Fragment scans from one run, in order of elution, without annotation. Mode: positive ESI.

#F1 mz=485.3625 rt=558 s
165.1031  16, 186.0699  18, 187.0746  19, 321.2789  507, 322.2822  68, 323.2974  20, 483.3521  21, 485.3623  1000

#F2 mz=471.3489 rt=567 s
111.0824  8, 118.0823  7, 133.1071  9, 151.0741  8, 173.0642  14, 174.0545  9, 178.0535  16, 183.0482  7, 188.0929  6, 191.1050  10, 191.2203  7, 196.0628  10, 200.0731  7, 205.0543  6, 207.0373  8, 207.2112  7, 213.0770  12, 213.0896  14, 214.0942  7, 225.0478  9, 241.1386  6, 243.0575  7, 245.1877  7, 249.2597  6, 279.2359  9, 287.7914  6, 318.6582  6, 321.2758  116, 322.2853  26, 323.2802  7, 356.3332  7, 407.3109  7, 451.2940  8, 469.2464  7, 469.2999  8, 471.3457  1000

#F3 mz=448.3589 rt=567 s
151.0783  74, 152.0834  89, 164.0860  224, 189.0927  122, 191.1083  1000, 192.1114  120, 203.1072  32

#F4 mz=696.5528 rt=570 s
189.1234  156, 198.1291  196, 358.2656  520, 358.7675  226, 359.2699  66, 361.2732  1000, 362.2764  86, 377.2392  61

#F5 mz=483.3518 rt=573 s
94.0749  58, 127.1025  58, 129.0727  78, 131.0885  61, 135.0642  60, 137.1347  58, 149.1337  59, 171.0934  63, 177.1562  56, 187.0236  86, 187.0750  56, 196.9902  56, 197.0631  58, 203.1047  59, 205.0516  62, 212.0320  56, 212.9887  60, 214.1279  59, 217.1215  59, 223.0892  65, 253.1454  61, 255.0567  61, 297.2225  62, 307.1586  63, 313.1507  58, 316.6616  61, 319.2659  353, 320.2661  111, 321.2779  73, 337.2474  71, 340.2907  71, 347.3703  69, 365.0916  62, 379.1122  57, 481.3694  107, 483.3497  1000

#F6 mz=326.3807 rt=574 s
95.0937  33, 128.0867  28, 131.0867  38, 141.0177  31, 148.1223  29, 153.0134  33, 161.1342  27, 165.0884  46, 184.2095  49, 186.2226  284, 187.2270  64, 202.8574  39, 203.1846  30, 205.0839  30, 211.1414  28, 220.9052  27, 225.1648  30, 238.8670  26, 255.1259  29, 269.8932  27, 275.6969  30, 280.8278  28, 305.1407  27, 319.3863  30, 322.0625  28, 322.1343  28, 326.3817  1000

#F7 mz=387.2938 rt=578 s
112.1215  56, 115.9620  54, 122.1053  61, 132.0894  54, 135.0826  53, 144.9647  76, 145.1025  90, 147.1135  54, 151.0763  483, 161.0880  73, 163.1159  177, 165.0858  53, 173.0860  73, 174.9823  79, 175.1088  53, 175.1519  70, 176.0891  133, 176.1187  85, 177.0929  433, 185.0964  59, 189.1278  77, 190.0979  106, 191.1068  1000, 191.9958  58, 192.1145  117, 193.9993  58, 203.0210  58, 203.1449  93, 205.1246  331, 219.0582  66, 223.1900  57, 225.0491  90, 243.0517  58, 251.1389  58, 275.0637  54, 317.2125  68

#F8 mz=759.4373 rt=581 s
97.0610  55, 105.0711  72, 119.0828  54, 121.0872  66, 135.1185  65, 137.0998  55, 149.1017  66, 151.1143  111, 177.0818  54, 184.0745  1000, 185.0764  91, 195.1257  57, 197.0777  58, 203.1790  54, 241.2012  60, 245.0550  72, 275.2038  114, 285.0868  54, 307.2295  283, 310.1470  57, 335.1720  120, 335.2600  52, 350.2561  55, 357.2848  126, 375.2452  71, 377.2677  89, 383.3639  64, 397.2496  62, 403.2815  101, 404.2881  81, 405.1814  64, 442.2861  55, 481.2098  139, 519.2832  143, 671.0142  64, 759.4318  579

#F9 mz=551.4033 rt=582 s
95.0863  148, 109.1004  65, 123.0785  36, 123.1198  36, 130.0700  35, 131.0028  142, 133.1034  41, 148.9807  51, 149.0116  215, 167.0230  62, 175.1476  64, 197.1208  188, 209.0813  35, 223.0521  37, 230.9964  38, 242.0603  38, 243.1458  63, 245.2378  40, 253.0920  38, 263.2389  118, 319.1486  56, 319.1935  249, 320.1473  38, 320.1964  58, 335.1726  65, 337.2085  1000, 337.2769  121, 338.2130  276, 338.2812  49, 355.2166  59, 369.3393  45, 374.2715  73, 374.7603  78, 393.2036  36, 393.2358  96, 475.2527  42

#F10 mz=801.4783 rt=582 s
182.9553  75, 184.0762  48, 184.9506  143, 186.9486  154, 209.0827  46, 215.0203  49, 223.1010  49, 231.0163  68, 243.0155  110, 245.0323  71, 257.0372  117, 273.0559  49, 285.0637  50, 299.0782  161, 301.0732  62, 313.0951  123, 334.1685  116, 335.1693  239, 336.1736  59, 337.2769  194, 338.2818  67, 339.1819  53, 383.2170  66, 404.1998  104, 408.2063  58, 409.1984  261, 410.1971  81, 411.2055  1000, 412.2081  179, 413.2044  285, 414.2076  50, 491.2623  137, 551.2949  58, 799.4622  64, 799.5355  51, 801.4783  580

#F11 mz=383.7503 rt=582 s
91.0558  401, 132.9968  305, 134.1056  323, 137.1315  283, 145.0134  369, 145.1035  327, 150.9712  281, 153.0237  269, 154.9987  483, 156.9782  311, 157.0155  1000, 159.0121  447, 160.1009  481, 167.0371  591, 169.0152  275, 173.1091  790, 178.9663  301, 183.0349  361, 185.0112  425, 185.0448  493, 187.1255  381, 187.1435  359, 189.0064  545, 193.0249  389, 195.0702  265, 201.0074  453, 207.0681  385, 211.0813  327, 213.0503  301, 215.0280  403, 229.0005  387, 257.0320  397, 283.1125  351, 333.1552  541, 334.1712  317, 335.1685  697

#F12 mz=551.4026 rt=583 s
95.0880  31, 109.1041  49, 119.0850  36, 123.1187  34, 131.0035  154, 149.0133  210, 149.1349  36, 153.0083  30, 153.1318  37, 163.1521  36, 167.0231  133, 175.1487  39, 177.1651  40, 197.1207  113, 243.1441  66, 245.2322  34, 263.2379  171, 319.1975  329, 320.2017  56, 335.1598  43, 337.2068  1000, 337.2692  106, 338.2106  190, 339.2125  34, 355.2201  106, 369.3293  45, 374.2605  156, 374.7520  64, 375.2665  32, 393.2382  85, 549.3587  31

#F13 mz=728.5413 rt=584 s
197.1183  80, 263.2382  30, 319.1973  47, 337.2060  147, 337.2755  41, 374.2612  203, 374.7608  89, 375.2585  112, 377.2680  1000, 378.2728  75

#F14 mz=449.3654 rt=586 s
95.0842  44, 123.0826  34, 137.1332  43, 151.0768  1000, 152.0809  93, 163.1127  59, 164.0849  60, 165.0909  154, 166.0941  40, 175.1165  70, 176.0848  68, 177.0924  440, 178.0985  57, 179.0992  34, 189.0925  45, 190.1038  49, 191.1077  592, 192.1109  35, 203.1092  74, 205.1250  328, 206.1259  61, 217.1201  54, 221.1154  34, 231.1473  32, 311.3005  32, 431.3545  40

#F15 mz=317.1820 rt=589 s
95.0885  81, 105.0018  64, 107.0869  59, 109.1020  105, 110.9804  53, 111.9774  39, 123.1147  69, 146.9492  41, 146.9964  65, 155.0301  56, 161.0110  65, 165.0076  145, 166.9850  39, 168.0465  41, 169.0107  48, 170.0129  57, 179.0293  54, 189.0437  94, 191.0226  47, 203.0633  65, 213.0804  44, 217.0783  40, 219.1098  50, 233.9043  50, 235.0440  40, 241.0929  49, 243.0921  46, 245.1074  123, 255.1309  49, 261.1143  47, 281.1303  50, 297.1453  50, 297.2182  58, 301.1633  45, 312.3788  42, 317.1817  1000

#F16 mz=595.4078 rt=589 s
317.1803  1000, 318.1849  150, 335.1912  571, 336.1942  98, 358.2080  41

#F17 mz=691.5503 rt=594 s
177.1337  32, 184.0736  107, 237.1141  41, 257.1170  32, 257.1815  33, 279.1171  40, 302.1560  34, 307.1572  31, 335.2672  78, 337.1770  36, 338.1052  33, 339.1698  36, 339.2897  67, 354.1931  38, 374.3065  85, 375.1980  74, 375.2527  1000, 375.3066  40, 376.2559  202, 377.2639  56, 379.2867  52, 391.2069  31, 602.0342  54

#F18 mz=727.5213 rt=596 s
374.3036  144, 375.2523  1000, 376.2542  188, 725.4409  47

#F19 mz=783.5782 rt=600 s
184.0748  223, 343.2651  35, 401.2698  78, 402.2742  46, 403.2834  1000, 404.2881  282, 405.2885  44

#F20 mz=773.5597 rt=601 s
343.2635  38, 393.2629  834, 394.2664  219, 401.2742  100, 402.2727  47, 403.2836  1000, 404.2886  183

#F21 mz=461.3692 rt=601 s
95.0879  52, 109.1037  45, 149.0477  54, 149.0975  63, 164.0814  58, 165.0925  445, 166.0996  104, 167.0553  122, 169.0378  31, 177.0921  31, 178.0980  40, 191.0755  77, 191.1059  67, 203.1083  458, 204.1099  67, 205.1256  39, 207.0341  88, 217.1197  34, 223.0656  448, 224.0663  31, 225.0441  1000, 226.0437  232, 227.0247  59, 229.1279  69, 266.9975  47, 281.0529  204, 282.0508  46, 283.0324  130, 285.0121  217, 297.0821  43, 299.0643  921, 300.0628  183, 303.0213  36, 355.0730  99, 425.3460  35, 444.3593  48

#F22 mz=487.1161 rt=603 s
201.1512  30, 293.1112  39, 321.2760  47, 414.2036  31, 484.3475  39, 485.1191  224, 485.3616  1000, 487.1095  54

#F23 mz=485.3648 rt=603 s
124.0397  29, 145.1039  35, 165.0923  30, 168.0425  26, 187.0430  26, 191.1028  25, 192.1530  25, 192.9912  29, 201.9710  26, 203.0997  32, 208.0210  25, 225.0366  50, 225.0892  27, 254.0439  30, 267.0763  30, 271.1687  32, 292.0065  25, 301.0554  47, 302.0651  26, 306.0326  25, 320.1023  28, 321.2758  46, 322.2812  34, 325.1184  27, 329.1169  27, 331.1089  29, 342.7923  28, 349.2045  27, 356.3360  30, 368.2538  26, 409.7217  27, 422.2928  29, 469.2673  26, 483.2235  29, 483.3708  37, 485.3606  1000

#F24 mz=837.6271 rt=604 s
169.0359  30, 184.0797  81, 221.1172  39, 321.2767  38, 322.2698  32, 335.2555  47, 349.2335  31, 374.3135  52, 375.2499  155, 376.2563  84, 399.2034  31, 484.3571  144, 485.2692  46, 485.3627  1000, 486.3681  263, 487.3590  56

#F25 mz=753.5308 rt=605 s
125.0210  74, 374.3104  39, 375.2522  951, 376.2582  180, 377.2551  54, 401.1937  42, 401.2687  1000, 402.2695  241, 403.2805  90

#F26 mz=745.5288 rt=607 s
125.0212  46, 333.2427  40, 375.2524  1000, 376.2564  266, 377.2554  39, 393.2627  956, 394.2668  243, 395.2677  30

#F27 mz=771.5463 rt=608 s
184.0758  43, 393.2616  1000, 394.2668  137, 395.2700  41, 401.2706  313, 402.2778  94, 403.2817  590, 404.2864  113

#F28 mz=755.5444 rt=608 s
125.0225  49, 184.0750  145, 375.2039  45, 375.2530  1000, 376.2568  232, 377.2564  49, 401.2683  168, 402.2636  32, 403.2826  625, 404.2877  139, 405.2921  30

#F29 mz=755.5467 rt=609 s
98.9807  39, 125.0241  50, 127.1521  36, 137.0635  62, 181.0824  31, 184.0404  38, 184.0753  217, 185.0812  44, 191.1015  38, 260.1324  35, 267.1196  38, 270.1063  33, 283.1491  42, 347.2649  34, 361.1516  37, 375.2498  1000, 375.3065  33, 376.1931  33, 376.2579  306, 377.2218  33, 377.2533  114, 377.3112  67, 389.9778  39, 401.2626  50, 403.2852  723, 404.2844  212, 405.2730  53, 414.1483  38, 416.3214  34, 421.2454  34, 423.2555  33, 441.2676  32, 480.2051  32, 506.8638  37, 565.2845  35, 669.2334  41

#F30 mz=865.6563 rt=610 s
227.1060  52, 321.2782  67, 403.2845  410, 404.2883  117, 483.3452  125, 484.3540  320, 485.3598  1000, 486.3666  397, 487.3699  63

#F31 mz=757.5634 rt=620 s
184.0749  128, 379.2871  174, 380.2875  57, 401.2678  1000, 402.2703  281, 403.2752  45

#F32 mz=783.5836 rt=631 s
184.0744  179, 401.2675  1000, 402.2702  388, 403.2744  46, 405.2983  408, 406.3034  87

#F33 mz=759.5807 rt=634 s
184.0742  176, 377.2673  1000, 378.2718  203, 379.2736  52, 401.2664  35, 402.2672  40, 405.2989  753, 406.3010  187

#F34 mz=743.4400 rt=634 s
107.0866  9, 109.0311  11, 127.0431  10, 135.1167  8, 145.0519  9, 147.1222  9, 149.1380  9, 161.1336  10, 184.0719  27, 185.0467  14, 207.1372  15, 243.0955  9, 247.1281  35, 281.1728  24, 283.1793  9, 309.8414  9, 311.0587  8, 313.2747  10, 335.2549  32, 336.1987  9, 337.2737  11, 362.2975  10, 363.1351  8, 363.2916  9, 377.2043  9, 402.2690  9, 405.3036  27, 406.3103  12, 465.2154  109, 466.2076  19, 519.2941  203, 520.2999  48, 521.3137  20, 581.4056  9, 661.6787  8, 743.4360  1000

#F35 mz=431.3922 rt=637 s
121.1016  45, 149.0966  1000, 150.1000  171, 174.1045  41, 175.1131  96, 189.1291  330, 190.1330  53, 203.1467  30, 339.2224  68

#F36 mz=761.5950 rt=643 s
184.0733  64, 377.2679  210, 378.2711  66, 379.2834  446, 380.2863  104, 405.2989  1000, 406.3022  270

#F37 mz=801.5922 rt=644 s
359.2511  35, 402.2757  31, 405.2989  372, 406.2993  151, 407.3002  33, 418.2849  36, 419.2796  1000, 420.2241  39, 420.2805  185, 799.4639  68

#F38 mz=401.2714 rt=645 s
109.1004  106, 113.0616  65, 115.9677  128, 116.9736  56, 117.9607  45, 119.0428  52, 121.1015  61, 123.1153  73, 125.0227  54, 133.9735  145, 137.1310  46, 148.9608  97, 149.9879  66, 151.9831  57, 153.9965  57, 161.1342  50, 162.9853  44, 165.0883  49, 171.0377  51, 173.1383  45, 177.1292  48, 182.9680  44, 247.9310  53, 249.9876  44, 272.9414  51, 281.1805  77, 287.9486  49, 288.9375  56, 299.1918  73, 303.0554  45, 311.3028  78, 311.9511  77, 317.2031  100, 318.2131  48, 373.9705  47, 401.2695  1000

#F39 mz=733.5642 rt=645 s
377.2675  1000, 378.2711  269, 379.2811  168, 380.2841  33

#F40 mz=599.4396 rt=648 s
119.0877  38, 145.0997  49, 157.1021  50, 159.1176  35, 165.0917  76, 171.1190  47, 183.1192  32, 185.1340  47, 190.1359  33, 197.1349  42, 203.1435  59, 209.1320  41, 221.1543  141, 233.1535  40, 234.1593  33, 255.1760  38, 286.1935  39, 287.1978  37, 299.2010  32, 303.1991  47, 319.1956  306, 320.2003  81, 337.2072  1000, 338.2104  197, 352.2407  60, 355.2156  64, 365.2478  39

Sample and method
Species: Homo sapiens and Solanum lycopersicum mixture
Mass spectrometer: maXis
Preparation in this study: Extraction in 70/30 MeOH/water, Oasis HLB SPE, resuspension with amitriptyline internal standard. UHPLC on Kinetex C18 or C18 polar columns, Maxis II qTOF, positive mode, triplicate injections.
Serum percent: 20
Material: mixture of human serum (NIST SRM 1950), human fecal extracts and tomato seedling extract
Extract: 70/30 methanol/water, SPE Oasis HLB
Data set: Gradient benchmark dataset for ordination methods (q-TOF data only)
